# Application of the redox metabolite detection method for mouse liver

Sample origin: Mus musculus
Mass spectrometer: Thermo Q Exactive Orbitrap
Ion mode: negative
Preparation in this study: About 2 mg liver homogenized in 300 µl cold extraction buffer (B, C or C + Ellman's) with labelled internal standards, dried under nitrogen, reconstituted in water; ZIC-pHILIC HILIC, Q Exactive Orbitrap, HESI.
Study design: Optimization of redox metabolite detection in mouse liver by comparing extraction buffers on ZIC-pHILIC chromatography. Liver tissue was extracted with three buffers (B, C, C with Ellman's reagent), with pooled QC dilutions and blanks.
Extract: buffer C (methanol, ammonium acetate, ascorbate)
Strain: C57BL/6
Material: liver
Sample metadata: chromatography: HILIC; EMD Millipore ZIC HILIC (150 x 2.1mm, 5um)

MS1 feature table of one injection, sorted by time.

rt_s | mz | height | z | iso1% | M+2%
337 | 292.192 | 2.0e4 | - | - | -
339 | 132.868 | 3.6e4 | - | - | -
339 | 146.966 | 3.1e4 | - | - | -
339 | 206.067 | 3.0e4 | - | - | -
339 | 199.134 | 2.3e4 | - | - | -
339 | 212.075 | 2.2e4 | - | - | -
339 | 221.119 | 2.1e4 | - | - | -
340 | 232.925 | 2.6e4 | - | - | -
340 | 163.040 | 2.4e4 | - | - | -
342 | 204.971 | 4.2e4 | - | - | -
342 | 193.009 | 3.3e4 | - | - | -
342 | 182.010 | 3.0e4 | - | - | -
342 | 166.023 | 2.9e4 | - | - | -
342 | 820.575 | 2.7e4 | - | - | -
343 | 142.999 | 8.4e4 | - | - | -
343 | 155.002 | 7.8e4 | - | - | -
343 | 182.989 | 4.5e4 | - | - | -
345 | 152.002 | 7.0e4 | - | - | -
345 | 687.149 | 2.1e4 | - | - | -
346 | 141.017 | 2.8e4 | - | - | -
346 | 162.960 | 2.7e4 | - | - | -
346 | 84.991 | 2.6e4 | - | - | -
346 | 205.010 | 2.5e4 | - | - | -
348 | 155.002 | 9.4e4 | - | - | -
348 | 329.048 | 7.8e4 | - | - | -
348 | 395.020 | 3.4e4 | - | - | -
348 | 211.134 | 2.3e4 | - | - | -
348 | 136.975 | 2.3e4 | - | - | -
348 | 352.051 | 2.3e4 | - | - | -
348 | 192.103 | 2.2e4 | - | - | -
349 | 177.041 | 9.3e4 | - | - | -
349 | 371.059 | 2.4e4 | - | - | -
349 | 149.061 | 2.2e4 | - | - | -
349 | 200.020 | 2.0e4 | - | - | -
351 | 99.006 | 4.5e4 | - | - | -
351 | 132.982 | 2.7e4 | - | - | -
352 | 236.005 | 1.0e5 | - | - | -
352 | 163.025 | 7.6e4 | - | - | -
352 | 116.035 | 7.4e4 | - | - | -
352 | 355.052 | 5.9e4 | - | - | -
